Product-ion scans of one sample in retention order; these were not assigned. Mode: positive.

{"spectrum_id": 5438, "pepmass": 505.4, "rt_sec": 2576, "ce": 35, "Mz": [257.1,308.1,312.2,324.1,327.0,335.9,430.7,437.4,438.0,458.3,459.2,460.3,461.2,461.9,479.9,482.2,486.0,487.1,488.2,489.1,490.3,495.1], "intensity": [16,22,18,17,16,35,20,19,21,41,100,42,18,17,37,23,38,52,33,25,20,18]}

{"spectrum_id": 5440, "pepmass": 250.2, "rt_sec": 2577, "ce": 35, "Mz": [101.0,115.0,117.1,173.0,174.1,175.0,231.0], "intensity": [5,30,10,100,10,6,6]}

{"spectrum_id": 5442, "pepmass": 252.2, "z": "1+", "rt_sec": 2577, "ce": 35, "Mz": [207.1,208.1], "intensity": [100,13]}

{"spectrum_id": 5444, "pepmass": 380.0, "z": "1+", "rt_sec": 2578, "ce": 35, "Mz": [309.9,310.9,311.9,312.9], "intensity": [16,40,100,10]}

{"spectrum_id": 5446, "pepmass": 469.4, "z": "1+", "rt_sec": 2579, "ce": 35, "Mz": [159.0,235.2,297.0,365.1,365.8,380.5,381.2,382.1,407.8,422.9,424.0,425.1,427.3,429.1,437.0,449.0,450.2,451.3,452.4,453.4,454.2,460.2], "intensity": [19,100,18,44,40,29,84,42,24,29,19,32,28,16,18,17,19,56,32,61,27,24]}

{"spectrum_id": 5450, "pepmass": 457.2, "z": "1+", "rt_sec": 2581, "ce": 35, "Mz": [135.1,173.2,191.1,209.0,421.0,438.8], "intensity": [3,6,37,100,6,37]}

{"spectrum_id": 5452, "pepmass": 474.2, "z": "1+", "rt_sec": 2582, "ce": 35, "Mz": [297.3,299.0,311.1,317.0,341.3,357.2,369.2,371.6,383.8,385.0,399.1,411.3,412.7,429.0,437.1,438.9,455.2,456.3,457.1,458.2,463.9,465.0], "intensity": [20,26,28,23,21,97,36,25,20,100,23,29,36,25,38,21,66,53,61,39,60,49]}

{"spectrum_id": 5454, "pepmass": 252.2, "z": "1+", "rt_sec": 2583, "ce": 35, "Mz": [175.1,207.1,208.1], "intensity": [3,100,7]}

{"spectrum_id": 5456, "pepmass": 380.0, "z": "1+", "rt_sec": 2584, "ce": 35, "Mz": [309.9,311.0,311.9,313.0], "intensity": [18,44,100,13]}

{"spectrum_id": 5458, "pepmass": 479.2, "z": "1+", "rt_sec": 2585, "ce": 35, "Mz": [245.2,289.1,393.3,435.2,436.2,437.9,439.1,455.6], "intensity": [4,26,9,100,22,15,4,4]}

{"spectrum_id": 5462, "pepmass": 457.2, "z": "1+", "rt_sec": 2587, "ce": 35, "Mz": [135.1,173.2,191.2,209.0,420.9,438.4,439.0], "intensity": [3,6,36,100,8,4,34]}

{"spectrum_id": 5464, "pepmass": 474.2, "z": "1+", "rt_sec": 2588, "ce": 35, "Mz": [191.2,209.1,271.2,299.1,313.1,317.1,357.1,385.9,415.2,431.3,433.0,438.9,447.5,455.1,456.0,456.9,458.0], "intensity": [8,17,5,4,3,4,17,8,4,3,3,15,3,5,10,100,5]}

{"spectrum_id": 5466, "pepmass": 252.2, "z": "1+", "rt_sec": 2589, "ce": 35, "Mz": [175.2,207.1,208.2], "intensity": [3,100,9]}

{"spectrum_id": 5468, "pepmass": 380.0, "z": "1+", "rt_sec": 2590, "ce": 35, "Mz": [310.0,311.0,312.0,313.0], "intensity": [17,41,100,11]}

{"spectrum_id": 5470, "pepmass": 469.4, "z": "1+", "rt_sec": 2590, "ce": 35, "Mz": [235.2,297.3,311.4,335.2,368.5,380.3,382.1,389.3,399.5,423.0,424.3,425.2,427.2,438.3,441.2,443.6,450.2,451.2,452.3,453.2,454.4,459.0], "intensity": [100,17,17,33,15,26,17,20,16,22,24,34,56,15,30,16,42,72,67,69,41,36]}

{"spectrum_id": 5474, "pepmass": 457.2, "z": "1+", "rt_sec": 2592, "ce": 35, "Mz": [135.1,173.3,191.1,209.0,421.1,439.0], "intensity": [4,5,33,100,8,31]}

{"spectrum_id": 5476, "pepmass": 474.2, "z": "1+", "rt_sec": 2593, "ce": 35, "Mz": [209.1,260.3,283.1,299.1,317.1,325.2,349.3,357.2,385.1,386.2,387.3,414.5,415.3,426.9,429.1,432.0,448.1,455.0,456.1,457.0,458.2,463.9], "intensity": [15,16,19,16,12,10,10,31,35,17,12,10,13,14,17,14,11,30,35,100,34,32]}

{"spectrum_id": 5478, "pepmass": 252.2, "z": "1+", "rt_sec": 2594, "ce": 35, "Mz": [207.0,208.1], "intensity": [100,11]}

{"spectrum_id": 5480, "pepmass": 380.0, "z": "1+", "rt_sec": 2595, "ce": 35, "Mz": [309.9,311.0,311.9,313.0], "intensity": [15,42,100,13]}

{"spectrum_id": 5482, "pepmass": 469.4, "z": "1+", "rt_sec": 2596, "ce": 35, "Mz": [235.2,297.1,341.1,380.0,380.8,381.9,405.5,407.7,423.1,424.1,425.1,427.1,433.3,439.3,446.0,450.0,451.2,452.3,453.3,454.0,459.6,460.6], "intensity": [100,18,19,20,14,37,13,17,32,24,26,24,14,17,13,20,61,42,22,40,26,14]}

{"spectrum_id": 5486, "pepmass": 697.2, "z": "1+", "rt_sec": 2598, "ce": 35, "Mz": [297.1,315.1,339.2,381.2,423.0,425.1,436.9,455.0,467.1,485.0,490.8,502.4,503.0,520.3,521.0,538.9,625.1,642.9,660.8,677.2,678.3,679.1], "intensity": [41,13,26,28,10,13,15,18,33,100,15,12,61,12,58,23,22,37,34,10,10,34]}

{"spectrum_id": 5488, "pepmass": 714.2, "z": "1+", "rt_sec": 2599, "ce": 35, "Mz": [273.2,297.1,298.2,315.2,339.1,363.1,381.1,437.1,455.0,467.0,472.9,485.0,486.0,490.9,497.1,502.9,509.1,520.8,539.2,625.0,643.0,660.9], "intensity": [21,52,8,22,37,15,36,12,23,22,11,100,20,23,8,44,7,36,10,12,19,10]}

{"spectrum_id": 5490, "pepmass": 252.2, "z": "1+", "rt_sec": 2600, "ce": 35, "Mz": [175.0,207.1,208.2], "intensity": [4,100,9]}

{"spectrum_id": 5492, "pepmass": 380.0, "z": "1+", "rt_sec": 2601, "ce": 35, "Mz": [309.9,310.9,311.9,313.0], "intensity": [23,41,100,13]}

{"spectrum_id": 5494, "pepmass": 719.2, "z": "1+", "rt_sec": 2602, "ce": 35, "Mz": [499.2,500.3,543.1,544.2,675.1,676.1], "intensity": [48,12,100,26,20,5]}

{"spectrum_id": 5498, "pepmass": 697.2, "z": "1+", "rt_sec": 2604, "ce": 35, "Mz": [297.1,315.0,339.2,363.1,381.1,423.2,437.0,455.1,467.1,484.9,490.9,497.2,502.9,520.4,521.1,539.2,599.1,607.1,625.0,643.0,661.1,678.9], "intensity": [52,17,27,14,30,10,12,31,35,100,18,10,73,10,55,17,10,8,24,50,25,35]}

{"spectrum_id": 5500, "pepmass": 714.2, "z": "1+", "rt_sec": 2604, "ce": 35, "Mz": [273.2,297.1,298.2,315.0,339.1,363.1,381.1,382.2,437.0,455.1,467.0,473.0,485.0,486.0,490.8,502.9,504.1,520.8,539.2,625.1,642.9,660.9], "intensity": [18,56,10,25,35,18,37,8,9,28,36,10,100,22,26,40,9,49,15,14,16,12]}

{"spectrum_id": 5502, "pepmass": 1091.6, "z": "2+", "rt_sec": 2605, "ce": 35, "Mz": [381.4,421.4,439.3,457.3,571.2,579.2,588.5,597.3,606.9,615.2,621.1,633.1,747.2,753.0,764.5,765.1,782.7,911.0,928.8,944.9,959.1,1180.5], "intensity": [8,39,50,30,10,10,9,24,5,100,11,13,5,16,16,35,17,7,12,56,5,7]}

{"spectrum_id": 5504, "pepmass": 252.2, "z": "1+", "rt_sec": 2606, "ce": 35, "Mz": [175.2,207.1,208.1], "intensity": [3,100,8]}

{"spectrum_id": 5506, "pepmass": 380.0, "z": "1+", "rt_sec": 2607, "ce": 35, "Mz": [310.0,311.0,312.0,313.0], "intensity": [16,43,100,11]}

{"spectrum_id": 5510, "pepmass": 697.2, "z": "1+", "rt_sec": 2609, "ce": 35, "Mz": [297.1,339.1,381.1,455.0,467.1,484.9,490.9,497.1,503.0,521.0,524.1,538.1,539.1,625.1,642.9,660.9,663.2,664.2,665.1,677.2,678.2,679.2], "intensity": [52,24,29,22,33,94,17,13,89,53,11,76,38,14,44,40,100,33,14,17,20,27]}

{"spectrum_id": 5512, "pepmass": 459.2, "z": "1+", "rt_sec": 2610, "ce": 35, "Mz": [135.1,175.2,193.0,211.1,397.2,423.1,440.9], "intensity": [7,14,12,100,7,23,8]}

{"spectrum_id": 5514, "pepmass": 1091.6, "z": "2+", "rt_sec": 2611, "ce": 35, "Mz": [421.4,423.2,439.2,457.2,553.1,571.1,579.2,588.8,597.2,606.7,614.6,615.2,621.1,633.1,729.2,752.9,764.8,783.0,910.8,945.1], "intensity": [24,5,32,22,6,12,10,14,27,3,3,55,5,10,6,11,36,7,4,100]}

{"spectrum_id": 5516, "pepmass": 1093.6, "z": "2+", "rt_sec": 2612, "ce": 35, "Mz": [421.3,422.4,439.2,440.2,457.1,458.3,571.1,579.2,588.9,597.1,598.2,615.2,616.2,633.2,752.9,753.9,764.9,765.8,782.7,945.1,946.0,947.2], "intensity": [23,10,38,16,21,13,12,8,10,23,14,61,29,10,12,11,35,24,11,100,82,8]}

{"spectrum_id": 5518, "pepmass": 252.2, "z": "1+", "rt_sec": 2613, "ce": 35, "Mz": [207.0,208.1,230.2], "intensity": [100,10,30]}

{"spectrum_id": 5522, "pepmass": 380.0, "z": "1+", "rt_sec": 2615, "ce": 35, "Mz": [309.9,311.0,312.0,313.0], "intensity": [15,39,100,12]}

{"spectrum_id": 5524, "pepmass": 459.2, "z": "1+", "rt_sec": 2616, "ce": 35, "Mz": [135.2,175.1,193.1,211.1,397.1,423.0,440.9], "intensity": [9,13,14,100,8,31,11]}

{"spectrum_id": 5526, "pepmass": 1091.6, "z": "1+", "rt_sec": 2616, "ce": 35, "Mz": [421.4,423.3,439.2,457.1,553.3,571.2,579.3,588.8,597.2,603.2,614.6,615.3,621.0,633.0,729.3,753.1,764.8,782.8,797.0,928.9,944.5,945.2], "intensity": [25,6,34,20,6,10,6,13,24,3,4,47,4,7,7,10,24,8,4,4,13,100]}

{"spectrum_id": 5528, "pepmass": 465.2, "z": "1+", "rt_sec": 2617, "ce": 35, "Mz": [229.1,230.1,285.2,303.0,375.6,376.4,378.0,382.9,396.7,404.8,420.1,421.1,424.2,432.3,440.0,442.8,445.3,446.2,447.1,447.9,449.2,455.0], "intensity": [21,26,13,15,13,11,6,8,7,7,6,8,17,7,7,10,8,29,100,6,7,12]}

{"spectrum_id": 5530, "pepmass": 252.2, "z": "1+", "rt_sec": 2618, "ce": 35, "Mz": [147.1,175.2,207.1,208.0,230.2], "intensity": [4,4,100,9,69]}

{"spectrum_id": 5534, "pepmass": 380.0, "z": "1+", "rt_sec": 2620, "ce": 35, "Mz": [310.1,311.0,312.0,313.0], "intensity": [19,43,100,12]}

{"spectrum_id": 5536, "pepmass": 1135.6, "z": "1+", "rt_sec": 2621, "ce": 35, "Mz": [407.3,413.4,435.3,441.2,453.3,471.2,488.9,581.0,611.2,629.2,635.0,647.1,665.0,792.8,811.2,827.0,973.2,988.5,989.1,1089.3,1091.4,1113.5], "intensity": [7,9,14,17,74,100,23,7,14,54,31,47,12,7,7,47,14,11,93,10,10,7]}

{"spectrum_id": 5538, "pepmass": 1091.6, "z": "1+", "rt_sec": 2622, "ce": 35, "Mz": [421.3,423.4,439.2,457.4,553.4,571.0,579.4,588.8,597.3,615.2,633.0,747.3,753.1,764.9,782.9,945.1], "intensity": [24,4,29,11,5,8,7,9,24,44,6,3,9,26,7,100]}

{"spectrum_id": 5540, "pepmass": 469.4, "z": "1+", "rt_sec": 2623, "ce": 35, "Mz": [235.3,237.0,288.9,297.2,345.7,380.4,381.1,382.1,398.7,411.1,424.0,425.2,427.2,433.0,444.3,449.2,450.4,451.2,452.2,453.3,454.2,459.8], "intensity": [27,11,12,22,12,23,27,22,11,13,18,18,18,12,11,13,35,49,53,100,25,19]}

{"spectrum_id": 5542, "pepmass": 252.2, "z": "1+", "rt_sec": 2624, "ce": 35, "Mz": [207.1,208.1,230.3], "intensity": [100,10,17]}

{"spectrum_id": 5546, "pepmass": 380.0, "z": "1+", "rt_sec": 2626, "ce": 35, "Mz": [309.9,310.9,311.9,312.9], "intensity": [27,44,100,13]}

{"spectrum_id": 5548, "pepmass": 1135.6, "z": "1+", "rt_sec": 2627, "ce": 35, "Mz": [435.3,441.3,453.3,471.2,488.7,611.1,628.8,629.4,634.9,646.4,647.1,810.8,827.1,973.2,989.0,1085.2,1089.2,1090.2,1091.3,1092.2,1115.2,1116.3], "intensity": [15,12,69,100,16,20,14,40,31,9,32,9,37,9,83,9,38,23,23,9,24,9]}

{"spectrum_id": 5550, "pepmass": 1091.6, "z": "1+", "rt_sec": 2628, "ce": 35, "Mz": [421.3,423.5,439.3,457.3,553.0,571.4,579.5,589.0,597.3,615.2,621.1,633.1,747.2,753.0,764.9,782.9,797.1,813.2,929.1,945.1,985.7,1071.3], "intensity": [25,4,32,14,5,8,7,10,20,56,6,9,5,12,27,11,4,4,6,100,4,5]}

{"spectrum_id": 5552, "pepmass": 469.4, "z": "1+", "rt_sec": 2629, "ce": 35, "Mz": [235.2,237.1,257.2,297.0,381.0,382.1,422.3,423.2,424.4,425.2,426.6,427.4,440.2,443.5,447.3,450.2,451.1,452.2,453.2,454.3,458.9,460.0], "intensity": [100,13,13,21,31,29,16,22,13,15,14,14,12,14,11,30,47,40,46,17,12,15]}

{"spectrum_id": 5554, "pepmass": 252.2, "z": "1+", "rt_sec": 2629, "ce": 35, "Mz": [175.1,207.1,208.2], "intensity": [4,100,10]}

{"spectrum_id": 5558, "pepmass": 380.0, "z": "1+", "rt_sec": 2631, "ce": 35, "Mz": [310.0,311.0,311.9,312.9], "intensity": [19,39,100,13]}

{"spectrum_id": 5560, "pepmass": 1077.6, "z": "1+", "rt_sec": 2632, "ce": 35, "Mz": [403.3,421.3,423.3,439.2,457.3,535.3,553.2,571.4,579.2,581.3,588.8,597.3,607.0,615.2,633.2,729.3,747.2,764.3,765.0,782.8,945.1,1052.1], "intensity": [6,44,7,58,29,4,8,12,10,4,15,49,4,100,8,5,8,8,32,10,37,5]}

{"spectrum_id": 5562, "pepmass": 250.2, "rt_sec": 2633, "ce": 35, "Mz": [101.1,115.0,116.2,117.0,173.1,174.1,175.0,231.0], "intensity": [6,35,4,10,100,9,8,4]}

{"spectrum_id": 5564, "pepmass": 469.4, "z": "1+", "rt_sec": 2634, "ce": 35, "Mz": [235.3,257.1,297.2,301.2,314.8,357.2,380.5,381.5,382.4,423.0,423.9,425.0,427.3,433.0,434.5,448.9,450.0,451.0,452.1,453.2,453.9,459.1], "intensity": [100,16,17,17,17,17,19,17,95,16,17,25,25,27,16,17,27,55,35,54,33,25]}

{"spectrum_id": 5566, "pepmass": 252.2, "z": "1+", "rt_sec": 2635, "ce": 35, "Mz": [175.1,207.1,208.2], "intensity": [4,100,7]}

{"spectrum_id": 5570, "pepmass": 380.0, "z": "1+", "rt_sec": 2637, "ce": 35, "Mz": [310.0,311.0,312.0,313.0], "intensity": [22,40,100,12]}

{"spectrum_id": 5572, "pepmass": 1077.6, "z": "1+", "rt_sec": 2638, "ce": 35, "Mz": [403.4,421.3,423.4,439.3,457.3,535.3,553.2,571.1,579.2,589.1,597.2,606.8,615.2,632.8,729.3,747.1,764.7,769.0,782.8,900.6,944.4,945.1], "intensity": [6,56,8,62,32,5,14,21,18,19,52,4,100,9,8,8,46,4,17,4,5,38]}

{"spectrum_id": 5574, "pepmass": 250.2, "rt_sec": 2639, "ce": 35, "Mz": [101.1,115.0,116.3,117.1,173.0,174.0,175.0,231.0], "intensity": [4,32,4,10,100,11,7,5]}

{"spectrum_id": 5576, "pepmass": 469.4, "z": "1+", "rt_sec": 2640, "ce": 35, "Mz": [235.2,237.1,297.1,357.1,361.3,381.2,382.4,397.0,415.0,422.5,425.2,427.3,432.9,437.3,439.2,449.8,450.8,452.0,453.2,454.1,458.7,460.2], "intensity": [79,32,40,30,21,83,67,48,33,23,43,29,38,21,27,27,69,100,83,24,17,27]}

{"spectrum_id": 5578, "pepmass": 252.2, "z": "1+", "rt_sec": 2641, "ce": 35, "Mz": [175.0,207.1,208.2], "intensity": [3,100,10]}

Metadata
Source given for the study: Lotus japonicus
MS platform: LTQ-FT (Thermo Fisher Scientific)
Run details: tissue: stem; ecotype: MG-20; organism: Lotus japonicus
Title: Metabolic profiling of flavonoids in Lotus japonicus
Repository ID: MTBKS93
